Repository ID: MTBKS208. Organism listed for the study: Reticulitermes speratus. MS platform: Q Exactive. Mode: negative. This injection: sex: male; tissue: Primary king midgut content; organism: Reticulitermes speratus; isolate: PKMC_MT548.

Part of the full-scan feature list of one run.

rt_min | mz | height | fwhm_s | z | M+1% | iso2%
54.36 | 431.996 | 2.0e4 | 72 | - | - | -
54.39 | 659.715 | 1.4e4 | 50 | - | - | -
54.39 | 233.946 | 1.4e4 | 21 | - | - | -
54.39 | 258.936 | 1.4e4 | 14 | - | - | -
54.39 | 546.807 | 1.3e4 | 14 | - | - | -
54.42 | 496.046 | 2.7e4 | 16 | - | - | -
54.42 | 237.930 | 1.6e4 | 92 | - | - | -
54.42 | 372.007 | 1.6e4 | 18 | - | - | -
54.46 | 265.148 | 2.5e4 | 13 | - | - | -
54.46 | 376.963 | 1.6e4 | 51 | - | - | -
54.46 | 588.039 | 1.6e4 | 13 | - | - | -
54.46 | 368.023 | 1.5e4 | 19 | - | - | -
54.46 | 378.778 | 1.4e4 | 32 | - | - | -
54.49 | 584.744 | 1.8e4 | 121 | - | - | -
54.49 | 543.798 | 1.3e4 | 21 | - | - | -
54.53 | 312.172 | 2.5e4 | 84 | - | - | -
54.53 | 339.916 | 1.4e4 | 51 | - | - | -
54.57 | 728.696 | 2.0e4 | 112 | - | - | -
54.63 | 401.924 | 1.6e4 | 54 | - | - | -
54.63 | 476.083 | 1.5e4 | 76 | - | - | -
54.63 | 657.716 | 1.4e4 | 17 | - | - | -
54.63 | 417.989 | 1.3e4 | 29 | - | - | -
54.67 | 662.711 | 1.9e4 | 41 | - | - | -
54.67 | 323.001 | 1.5e4 | 37 | - | - | -
54.67 | 434.035 | 1.3e4 | 10 | - | - | -
54.73 | 507.797 | 1.7e4 | 29 | - | - | -
54.73 | 348.869 | 1.5e4 | 23 | - | - | -
54.73 | 454.977 | 1.5e4 | 14 | - | - | -
54.73 | 321.964 | 1.5e4 | 94 | - | - | -
54.73 | 515.771 | 1.3e4 | 14 | - | - | -
54.76 | 464.028 | 2.6e4 | 21 | - | - | -
54.76 | 281.003 | 1.8e4 | 40 | - | - | -
54.76 | 397.908 | 1.7e4 | 27 | - | - | -
54.76 | 395.942 | 1.5e4 | 56 | - | - | -
54.76 | 341.912 | 1.4e4 | 35 | - | - | -
54.76 | 333.939 | 1.3e4 | 38 | - | - | -
54.80 | 588.854 | 2.1e4 | 54 | - | - | -
54.80 | 382.000 | 1.9e4 | 70 | - | - | -
54.80 | 512.792 | 1.7e4 | 46 | - | - | -
54.84 | 453.003 | 1.8e4 | 52 | - | - | -
54.84 | 518.129 | 1.7e4 | 56 | - | - | -
54.84 | 311.973 | 1.7e4 | 142 | - | - | -
54.84 | 344.945 | 1.4e4 | 37 | - | - | -
54.88 | 506.075 | 1.9e4 | 21 | - | - | -
54.88 | 399.927 | 1.8e4 | 21 | - | - | -
54.88 | 677.699 | 1.7e4 | 25 | - | - | -
54.88 | 244.985 | 1.6e4 | 308 | - | - | -
54.92 | 340.859 | 2.8e4 | 17 | - | - | -
54.92 | 261.851 | 2.0e4 | 27 | - | - | -
54.92 | 371.900 | 1.5e4 | 23 | - | - | -
54.92 | 230.986 | 1.4e4 | 30 | - | - | -
54.95 | 239.128 | 1.5e4 | 68 | - | - | -
54.95 | 328.984 | 1.4e4 | 23 | - | - | -
54.95 | 544.783 | 1.4e4 | 31 | - | - | -
54.98 | 314.970 | 2.1e4 | 45 | - | - | -
54.98 | 253.144 | 1.8e4 | 32 | - | - | -
54.98 | 568.771 | 1.4e4 | 26 | - | - | -
55.01 | 252.996 | 3.3e4 | 21 | - | - | -
55.01 | 430.895 | 1.8e4 | 27 | - | - | -
55.01 | 304.869 | 1.5e4 | 67 | - | - | -
55.01 | 621.729 | 1.3e4 | 28 | - | - | -
55.08 | 249.149 | 1.5e4 | 18 | - | - | -
55.08 | 434.819 | 1.4e4 | 12 | - | - | -
55.08 | 274.859 | 1.3e4 | 25 | - | - | -
55.12 | 539.786 | 3.6e4 | 14 | - | - | -
55.12 | 321.907 | 2.2e4 | 17 | - | - | -
55.12 | 569.705 | 1.6e4 | 13 | - | - | -
55.12 | 541.784 | 1.5e4 | 19 | - | - | -
55.12 | 495.790 | 1.5e4 | 29 | - | - | -
55.16 | 480.989 | 2.7e4 | 27 | - | - | -
55.16 | 262.858 | 1.6e4 | 17 | - | - | -
55.16 | 539.748 | 1.5e4 | 35 | - | - | -
55.16 | 377.844 | 1.4e4 | 21 | - | - | -
55.22 | 256.939 | 1.9e4 | 116 | - | - | -
55.22 | 503.780 | 1.6e4 | 22 | - | - | -
55.26 | 351.867 | 1.5e4 | 63 | - | - | -
55.26 | 380.957 | 1.4e4 | 43 | - | - | -
55.26 | 411.917 | 1.4e4 | 17 | - | - | -
55.26 | 520.775 | 1.4e4 | 17 | - | - | -
55.30 | 433.077 | 2.3e4 | 74 | - | - | -
55.30 | 452.294 | 1.4e4 | 19 | - | - | -
55.30 | 517.774 | 1.4e4 | 14 | - | - | -
55.33 | 471.835 | 1.7e4 | 37 | - | - | -
55.33 | 344.821 | 1.4e4 | 14 | - | - | -
55.36 | 614.715 | 1.7e4 | 15 | - | - | -
55.39 | 452.041 | 3.3e4 | 16 | - | - | -
55.39 | 334.863 | 2.6e4 | 8 | - | - | -
55.39 | 340.854 | 2.5e4 | 38 | - | - | -
55.39 | 350.910 | 2.5e4 | 50 | - | - | -
55.39 | 344.945 | 2.3e4 | 25 | - | - | -
55.39 | 375.843 | 2.3e4 | 22 | - | - | -
55.39 | 320.886 | 1.8e4 | 68 | - | - | -
55.39 | 507.796 | 1.7e4 | 23 | - | - | -
55.39 | 452.789 | 1.7e4 | 37 | - | - | -
55.39 | 509.796 | 1.6e4 | 37 | - | - | -
55.39 | 326.829 | 1.5e4 | 19 | - | - | -
55.39 | 616.712 | 1.5e4 | 44 | - | - | -
55.39 | 483.793 | 1.4e4 | 16 | - | - | -
55.39 | 289.973 | 1.4e4 | 52 | - | - | -
55.43 | 484.788 | 3.3e4 | 14 | - | - | -
55.43 | 646.713 | 1.8e4 | 68 | - | - | -
55.46 | 290.854 | 1.9e4 | 54 | - | - | -
55.46 | 516.239 | 1.6e4 | 16 | - | - | -
55.46 | 334.956 | 1.3e4 | 31 | - | - | -
55.49 | 481.837 | 1.8e4 | 19 | - | - | -
55.49 | 533.772 | 1.4e4 | 41 | - | - | -
55.53 | 569.705 | 1.6e4 | 21 | - | - | -
55.57 | 307.006 | 1.8e4 | 305 | - | - | -
55.64 | 498.178 | 3.0e4 | 65 | - | - | -
55.64 | 621.729 | 2.1e4 | 21 | - | - | -
55.64 | 391.817 | 2.0e4 | 32 | - | - | -
55.64 | 358.851 | 1.5e4 | 17 | - | - | -
55.64 | 543.798 | 1.5e4 | 19 | - | - | -
55.64 | 257.919 | 1.4e4 | 23 | - | - | -
55.64 | 333.975 | 1.3e4 | 13 | - | - | -
55.68 | 567.793 | 2.0e4 | 24 | - | - | -
55.68 | 278.987 | 2.0e4 | 68 | - | - | -
55.68 | 430.895 | 1.8e4 | 28 | - | - | -
55.68 | 376.963 | 1.7e4 | 61 | - | - | -
55.68 | 471.783 | 1.7e4 | 60 | - | - | -
55.68 | 326.846 | 1.6e4 | 52 | - | - | -
55.68 | 464.028 | 1.5e4 | 27 | - | - | -
55.68 | 520.775 | 1.5e4 | 17 | - | - | -
55.72 | 441.974 | 1.9e4 | 30 | - | - | -
55.72 | 541.785 | 1.8e4 | 21 | - | - | -
55.72 | 239.128 | 1.7e4 | 13 | - | - | -
55.72 | 395.942 | 1.6e4 | 19 | - | - | -
55.72 | 322.963 | 1.6e4 | 25 | - | - | -
55.72 | 308.857 | 1.5e4 | 67 | - | - | -
55.72 | 535.771 | 1.5e4 | 21 | - | - | -
55.72 | 368.023 | 1.3e4 | 32 | - | - | -
55.75 | 277.144 | 3.5e4 | 114 | - | - | -
55.75 | 434.892 | 2.1e4 | 25 | - | - | -
55.75 | 378.980 | 1.5e4 | 66 | - | - | -
55.78 | 369.843 | 3.1e4 | 50 | - | - | -
55.78 | 438.928 | 2.3e4 | 102 | - | - | -
55.78 | 459.781 | 1.9e4 | 32 | - | - | -
55.78 | 677.698 | 1.8e4 | 30 | - | - | -
55.78 | 334.864 | 1.5e4 | 37 | - | - | -
55.78 | 316.909 | 1.5e4 | 32 | - | - | -
55.78 | 243.953 | 1.4e4 | 33 | - | - | -
55.81 | 484.789 | 2.5e4 | 35 | - | - | -
55.81 | 537.747 | 1.8e4 | 17 | - | - | -
55.81 | 659.715 | 1.6e4 | 77 | - | - | -
55.81 | 235.919 | 1.3e4 | 59 | - | - | -
55.81 | 401.925 | 1.3e4 | 21 | - | - | -
55.85 | 452.789 | 2.4e4 | 31 | - | - | -
55.85 | 342.877 | 2.1e4 | 70 | - | - | -
55.85 | 616.712 | 1.5e4 | 17 | - | - | -
55.85 | 670.816 | 1.5e4 | 17 | - | - | -
55.89 | 274.890 | 2.0e4 | 84 | - | - | -
55.89 | 323.001 | 1.5e4 | 41 | - | - | -
55.89 | 454.977 | 1.4e4 | 32 | - | - | -
55.89 | 545.991 | 1.3e4 | 17 | - | - | -
55.92 | 293.176 | 4.0e4 | 79 | - | - | -
55.92 | 344.978 | 2.1e4 | 173 | - | - | -
55.92 | 411.916 | 1.8e4 | 13 | - | - | -
55.92 | 332.883 | 1.7e4 | 140 | - | - | -
55.96 | 350.929 | 1.9e4 | 144 | - | - | -
55.99 | 319.923 | 3.1e4 | 22 | - | - | -
55.99 | 309.895 | 2.7e4 | 56 | - | - | -
55.99 | 457.784 | 2.4e4 | 24 | - | - | -
55.99 | 333.975 | 1.8e4 | 20 | - | - | -
55.99 | 263.866 | 1.6e4 | 20 | - | - | -
55.99 | 383.856 | 1.4e4 | 17 | - | - | -
55.99 | 309.942 | 1.4e4 | 13 | - | - | -
56.03 | 325.993 | 3.2e4 | 30 | - | - | -
56.03 | 484.834 | 1.9e4 | 30 | - | - | -
56.03 | 399.927 | 1.8e4 | 43 | - | - | -
56.03 | 466.792 | 1.8e4 | 28 | - | - | -
56.03 | 304.869 | 1.5e4 | 15 | - | - | -
56.03 | 350.910 | 1.5e4 | 20 | - | - | -
56.07 | 588.854 | 2.7e4 | 61 | - | - | -
56.07 | 297.869 | 2.4e4 | 64 | - | - | -
56.07 | 431.995 | 1.8e4 | 45 | - | - | -
56.10 | 488.754 | 2.4e4 | 37 | - | - | -
56.10 | 460.036 | 1.8e4 | 57 | - | - | -
56.10 | 476.083 | 1.7e4 | 24 | - | - | -
56.10 | 233.946 | 1.4e4 | 40 | - | - | -
56.14 | 360.975 | 3.7e4 | 68 | - | - | -
56.14 | 509.209 | 3.1e4 | 64 | - | - | -
56.14 | 280.983 | 2.6e4 | 176 | - | - | -
56.14 | 495.790 | 2.0e4 | 69 | - | - | -
56.14 | 657.716 | 1.9e4 | 61 | - | - | -
56.14 | 237.930 | 1.7e4 | 102 | - | - | -
56.14 | 502.082 | 1.6e4 | 26 | - | - | -
56.18 | 321.907 | 2.4e4 | 89 | - | - | -
56.18 | 295.043 | 1.7e4 | 70 | - | - | -
56.18 | 270.963 | 1.4e4 | 22 | - | - | -
56.22 | 342.854 | 3.0e4 | 103 | - | - | -
56.22 | 343.045 | 2.7e4 | 24 | - | - | -
56.22 | 569.705 | 1.8e4 | 22 | - | - | -
56.22 | 362.972 | 1.7e4 | 76 | - | - | -
56.22 | 391.984 | 1.4e4 | 46 | - | - | -
56.26 | 568.771 | 1.5e4 | 44 | - | - | -
56.26 | 309.941 | 1.3e4 | 20 | - | - | -
56.29 | 512.792 | 2.5e4 | 70 | - | - | -
56.29 | 371.900 | 1.3e4 | 29 | - | - | -
56.33 | 340.859 | 2.6e4 | 99 | - | - | -
56.33 | 471.835 | 2.1e4 | 20 | - | - | -
56.33 | 434.819 | 1.6e4 | 24 | - | - | -
56.33 | 334.955 | 1.3e4 | 25 | - | - | -
56.36 | 312.172 | 2.3e4 | 60 | - | - | -
56.36 | 376.963 | 2.1e4 | 22 | - | - | -
56.36 | 654.719 | 1.7e4 | 29 | - | - | -
56.36 | 289.973 | 1.3e4 | 24 | - | - | -
56.40 | 588.038 | 1.8e4 | 13 | - | - | -
56.40 | 506.076 | 1.8e4 | 67 | - | - | -
56.43 | 251.982 | 2.6e4 | 199 | - | - | -
56.43 | 320.886 | 1.7e4 | 31 | - | - | -
56.43 | 441.973 | 1.5e4 | 29 | - | - | -
56.43 | 495.051 | 1.4e4 | 13 | - | - | -
56.43 | 399.926 | 1.4e4 | 20 | - | - | -
56.47 | 340.854 | 3.0e4 | 57 | - | - | -
56.47 | 411.952 | 1.9e4 | 40 | - | - | -
56.47 | 300.004 | 1.8e4 | 42 | - | - | -
56.47 | 533.772 | 1.4e4 | 13 | - | - | -
56.47 | 434.892 | 1.4e4 | 33 | - | - | -
56.51 | 484.834 | 2.0e4 | 46 | - | - | -
56.51 | 497.884 | 1.9e4 | 74 | - | - | -
56.51 | 353.926 | 1.6e4 | 59 | - | - | -
56.55 | 621.729 | 2.8e4 | 109 | - | - | -
56.55 | 372.008 | 2.0e4 | 40 | - | - | -
56.55 | 243.953 | 1.8e4 | 62 | - | - | -
56.55 | 492.751 | 1.3e4 | 13 | - | - | -
56.59 | 299.866 | 2.4e4 | 229 | - | - | -
56.59 | 441.785 | 2.3e4 | 40 | - | - | -
56.59 | 242.936 | 2.1e4 | 38 | - | - | -
56.59 | 244.985 | 2.0e4 | 104 | - | - | -
56.59 | 452.789 | 2.0e4 | 18 | - | - | -
56.59 | 324.964 | 2.0e4 | 46 | - | - | -
56.59 | 453.004 | 1.8e4 | 20 | - | - | -
56.59 | 625.819 | 1.8e4 | 31 | - | - | -
56.59 | 454.977 | 1.4e4 | 20 | - | - | -
56.59 | 555.740 | 1.4e4 | 22 | - | - | -
56.63 | 513.791 | 1.5e4 | 11 | - | - | -
56.63 | 340.203 | 1.4e4 | 38 | - | - | -
56.66 | 728.695 | 2.4e4 | 33 | - | - | -
56.66 | 256.939 | 1.9e4 | 99 | - | - | -
56.70 | 646.714 | 2.4e4 | 31 | - | - | -
56.70 | 504.778 | 2.3e4 | 100 | - | - | -
56.70 | 514.835 | 1.7e4 | 11 | - | - | -
56.73 | 535.225 | 2.9e4 | 29 | - | - | -
56.73 | 382.058 | 2.7e4 | 190 | - | - | -
56.73 | 539.786 | 2.5e4 | 53 | - | - | -
56.73 | 242.943 | 2.3e4 | 15 | - | - | -
56.73 | 391.031 | 2.2e4 | 104 | - | - | -
56.73 | 777.635 | 1.4e4 | 20 | - | - | -
56.77 | 326.187 | 2.0e4 | 45 | - | - | -
56.77 | 569.705 | 2.0e4 | 24 | - | - | -
56.80 | 235.917 | 1.3e4 | 62 | - | - | -
56.80 | 344.945 | 1.3e4 | 42 | - | - | -
56.84 | 484.788 | 3.0e4 | 65 | - | - | -
56.84 | 339.915 | 2.1e4 | 31 | - | - | -
56.84 | 588.039 | 1.8e4 | 20 | - | - | -
56.88 | 475.985 | 1.5e4 | 14 | - | - | -
56.91 | 364.909 | 2.5e4 | 82 | - | - | -
56.91 | 308.857 | 1.7e4 | 47 | - | - | -
56.91 | 391.817 | 1.6e4 | 14 | - | - | -
56.91 | 671.810 | 1.6e4 | 13 | - | - | -
56.95 | 508.910 | 3.7e4 | 35 | - | - | -
56.95 | 541.785 | 2.6e4 | 62 | - | - | -
56.95 | 397.908 | 2.4e4 | 197 | - | - | -
56.95 | 544.782 | 2.2e4 | 38 | - | - | -
56.95 | 469.926 | 2.1e4 | 43 | - | - | -
56.95 | 476.083 | 1.6e4 | 18 | - | - | -
56.95 | 434.818 | 1.6e4 | 25 | - | - | -
56.99 | 744.669 | 3.9e4 | 84 | - | - | -
56.99 | 305.936 | 3.8e4 | 80 | - | - | -
56.99 | 486.770 | 3.8e4 | 9 | - | - | -
56.99 | 610.265 | 3.4e4 | 40 | - | - | -
56.99 | 498.178 | 2.8e4 | 58 | - | - | -
56.99 | 545.992 | 2.5e4 | 16 | - | - | -
56.99 | 507.797 | 1.9e4 | 26 | - | - | -
56.99 | 235.919 | 1.7e4 | 22 | - | - | -
56.99 | 399.926 | 1.3e4 | 11 | - | - | -
57.03 | 613.715 | 2.9e4 | 103 | - | - | -
57.03 | 646.714 | 1.9e4 | 20 | - | - | -
57.03 | 659.714 | 1.7e4 | 20 | - | - | -
57.03 | 654.719 | 1.7e4 | 11 | - | - | -
57.03 | 325.960 | 1.7e4 | 38 | - | - | -
57.03 | 517.773 | 1.6e4 | 36 | - | - | -
57.03 | 245.856 | 1.4e4 | 32 | - | - | -
57.07 | 278.987 | 2.2e4 | 45 | - | - | -
57.07 | 491.261 | 1.7e4 | 18 | - | - | -
57.07 | 486.787 | 1.7e4 | 67 | - | - | -
57.07 | 295.043 | 1.3e4 | 47 | - | - | -
57.10 | 532.287 | 3.8e4 | 42 | - | - | -
57.10 | 378.777 | 1.4e4 | 29 | - | - | -
57.10 | 322.964 | 1.3e4 | 18 | - | - | -
57.14 | 376.022 | 2.7e4 | 124 | - | - | -
57.14 | 471.783 | 2.3e4 | 46 | - | - | -
57.18 | 437.989 | 3.4e4 | 58 | - | - | -
57.18 | 357.978 | 2.6e4 | 102 | - | - | -
57.18 | 237.930 | 2.3e4 | 53 | - | - | -
57.18 | 543.799 | 2.0e4 | 71 | - | - | -
57.18 | 262.858 | 1.6e4 | 16 | - | - | -
57.22 | 641.793 | 4.0e4 | 153 | - | - | -
57.22 | 274.890 | 2.5e4 | 128 | - | - | -
57.22 | 504.801 | 2.4e4 | 208 | - | - | -
57.22 | 677.698 | 2.3e4 | 35 | - | - | -
57.22 | 495.790 | 1.9e4 | 9 | - | - | -
57.26 | 300.005 | 1.9e4 | 20 | - | - | -
57.26 | 434.036 | 1.3e4 | 25 | - | - | -
57.29 | 371.998 | 3.2e4 | 113 | - | - | -
57.29 | 383.856 | 1.7e4 | 15 | - | - | -
57.29 | 502.082 | 1.6e4 | 31 | - | - | -
57.29 | 490.753 | 1.5e4 | 25 | - | - | -
57.32 | 441.973 | 2.2e4 | 25 | - | - | -
57.32 | 340.012 | 1.5e4 | 20 | - | - | -
57.32 | 364.956 | 1.4e4 | 20 | - | - | -
57.32 | 395.942 | 1.3e4 | 40 | - | - | -
57.36 | 344.945 | 1.7e4 | 22 | - | - | -
57.36 | 443.933 | 1.4e4 | 15 | - | - | -
57.40 | 343.009 | 2.5e4 | 165 | - | - | -
57.44 | 227.894 | 2.5e4 | 197 | - | - | -
57.44 | 416.025 | 2.4e4 | 121 | - | - | -
57.44 | 544.783 | 2.3e4 | 49 | - | - | -
57.44 | 545.992 | 2.0e4 | 36 | - | - | -
57.44 | 365.883 | 1.9e4 | 172 | - | - | -
57.44 | 231.917 | 1.8e4 | 38 | - | - | -
57.44 | 271.007 | 1.6e4 | 14 | - | - | -
57.48 | 509.796 | 2.8e4 | 65 | - | - | -
57.48 | 535.225 | 2.6e4 | 16 | - | - | -
57.48 | 342.877 | 2.2e4 | 51 | - | - | -
57.48 | 537.748 | 2.0e4 | 13 | - | - | -
57.48 | 358.851 | 1.9e4 | 133 | - | - | -
57.48 | 283.947 | 1.5e4 | 38 | - | - | -
57.51 | 311.852 | 3.3e4 | 40 | - | - | -
57.51 | 457.784 | 2.3e4 | 58 | - | - | -
57.51 | 376.963 | 2.0e4 | 104 | - | - | -
57.51 | 328.956 | 2.0e4 | 130 | - | - | -
57.51 | 356.830 | 2.0e4 | 49 | - | - | -
57.51 | 507.796 | 2.0e4 | 38 | - | - | -
57.51 | 391.817 | 1.9e4 | 25 | - | - | -
57.51 | 554.840 | 1.8e4 | 24 | - | - | -
57.51 | 334.864 | 1.7e4 | 18 | - | - | -
57.51 | 320.864 | 1.3e4 | 22 | - | - | -
57.55 | 551.746 | 3.9e4 | 68 | - | - | -
57.55 | 331.978 | 3.2e4 | 36 | - | - | -
57.55 | 340.858 | 3.1e4 | 20 | - | - | -
57.55 | 475.945 | 2.0e4 | 32 | - | - | -
57.55 | 244.985 | 1.7e4 | 31 | - | - | -
57.55 | 309.941 | 1.6e4 | 22 | - | - | -
57.59 | 637.703 | 3.3e4 | 64 | - | - | -
57.59 | 296.002 | 3.1e4 | 298 | - | - | -
57.59 | 728.696 | 3.1e4 | 103 | - | - | -
57.59 | 533.773 | 1.8e4 | 16 | - | - | -
57.59 | 260.916 | 1.3e4 | 15 | - | - | -
57.62 | 326.846 | 2.3e4 | 62 | - | - | -
57.62 | 498.031 | 1.8e4 | 22 | - | - | -
57.62 | 300.005 | 1.5e4 | 13 | - | - | -
57.66 | 434.818 | 1.9e4 | 20 | - | - | -
57.66 | 256.939 | 1.8e4 | 13 | - | - | -
57.66 | 452.789 | 1.7e4 | 35 | - | - | -
57.66 | 353.926 | 1.6e4 | 18 | - | - | -
57.66 | 283.958 | 1.5e4 | 18 | - | - | -
57.69 | 376.022 | 3.3e4 | 114 | - | - | -
57.69 | 520.775 | 2.2e4 | 42 | - | - | -
57.69 | 324.964 | 1.6e4 | 25 | - | - | -
57.69 | 500.176 | 1.5e4 | 38 | - | - | -
57.73 | 568.770 | 2.3e4 | 160 | - | - | -
57.77 | 309.895 | 2.3e4 | 124 | - | - | -
57.77 | 611.716 | 2.1e4 | 42 | - | - | -
57.81 | 659.714 | 2.4e4 | 33 | - | - | -
57.81 | 311.973 | 1.8e4 | 124 | - | - | -
57.81 | 321.964 | 1.6e4 | 50 | - | - | -
57.81 | 560.947 | 1.6e4 | 14 | - | - | -
57.81 | 441.973 | 1.5e4 | 18 | - | - | -
57.81 | 233.946 | 1.5e4 | 20 | - | - | -
57.85 | 430.895 | 2.7e4 | 83 | - | - | -
57.85 | 610.265 | 2.3e4 | 20 | - | - | -
57.85 | 514.835 | 2.0e4 | 46 | - | - | -
57.85 | 777.635 | 2.0e4 | 20 | - | - | -
57.85 | 471.783 | 1.8e4 | 25 | - | - | -
57.85 | 535.771 | 1.7e4 | 20 | - | - | -
57.85 | 495.051 | 1.5e4 | 29 | - | - | -
57.85 | 299.150 | 1.5e4 | 14 | - | - | -
57.85 | 377.861 | 1.5e4 | 15 | - | - | -
57.89 | 261.851 | 2.5e4 | 122 | - | - | -
57.89 | 509.796 | 2.1e4 | 27 | - | - | -
57.89 | 506.076 | 1.9e4 | 77 | - | - | -
57.89 | 464.028 | 1.9e4 | 47 | - | - | -
57.89 | 570.731 | 1.8e4 | 29 | - | - | -
57.89 | 481.869 | 1.3e4 | 18 | - | - | -
57.92 | 671.811 | 2.6e4 | 22 | - | - | -
57.92 | 290.854 | 1.9e4 | 119 | - | - | -
57.92 | 459.781 | 1.6e4 | 35 | - | - | -
57.96 | 541.784 | 2.5e4 | 46 | - | - | -
57.96 | 297.869 | 2.4e4 | 97 | - | - | -
57.96 | 677.698 | 2.3e4 | 44 | - | - | -
57.96 | 411.916 | 2.2e4 | 88 | - | - | -
57.96 | 484.834 | 1.8e4 | 46 | - | - | -
57.96 | 282.953 | 1.7e4 | 42 | - | - | -
57.96 | 237.930 | 1.6e4 | 49 | - | - | -
57.99 | 349.903 | 2.5e4 | 152 | - | - | -
57.99 | 495.790 | 2.2e4 | 29 | - | - | -
57.99 | 434.036 | 1.9e4 | 15 | - | - | -
57.99 | 356.876 | 1.7e4 | 33 | - | - | -
57.99 | 466.863 | 1.6e4 | 26 | - | - | -
